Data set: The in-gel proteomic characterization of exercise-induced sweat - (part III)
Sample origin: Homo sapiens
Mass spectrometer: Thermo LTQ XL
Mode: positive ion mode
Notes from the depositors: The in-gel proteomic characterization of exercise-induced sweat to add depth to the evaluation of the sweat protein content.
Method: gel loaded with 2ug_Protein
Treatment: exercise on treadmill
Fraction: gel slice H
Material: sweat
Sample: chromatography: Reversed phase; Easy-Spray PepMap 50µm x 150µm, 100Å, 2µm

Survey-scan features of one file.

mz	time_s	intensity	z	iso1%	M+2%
874.200	349	4.5e2	-	-	-
1038.270	355	6.6e2	-	-	-
517.159	359	6.0e2	-	-	-
393.408	359	5.3e2	-	-	-
873.201	361	5.8e2	-	-	-
460.950	361	5.0e2	-	-	-
449.112	363	5.6e2	-	-	-
682.228	367	8.5e2	-	-	-
669.172	369	7.0e2	-	-	-
444.140	371	5.3e2	-	-	-
615.138	374	4.9e2	-	-	-
639.088	374	4.5e2	-	-	-
355.087	376	1.2e3	-	-	-
441.296	377	6.3e2	-	-	-
429.894	377	6.2e2	-	-	-
875.202	377	5.2e2	-	-	-
906.257	391	6.8e2	-	-	-
393.409	391	6.6e2	-	-	-
760.218	391	6.0e2	-	-	-
358.048	391	4.4e2	-	-	-
413.362	399	7.0e2	-	-	-
419.028	402	5.4e2	-	-	-
355.056	410	1.6e3	-	-	-
423.456	410	6.7e2	-	-	-
449.095	410	5.5e2	-	-	-
355.049	417	9.0e2	-	-	-
1037.270	417	6.4e2	-	-	-
413.056	417	4.7e2	-	-	-
379.393	425	5.4e2	-	-	-
581.120	425	5.3e2	-	-	-
388.121	438	1.2e3	-	-	-
406.131	438	9.8e2	-	-	-
873.201	438	4.6e2	-	-	-
365.105	440	1.2e3	-	-	-
366.174	440	7.9e2	-	-	-
393.297	443	1.0e4	1	22	-
413.265	443	5.0e3	1	31	-
441.297	443	2.1e3	1	27	-
421.328	443	9.1e2	-	-	-
611.183	443	7.3e2	-	-	-
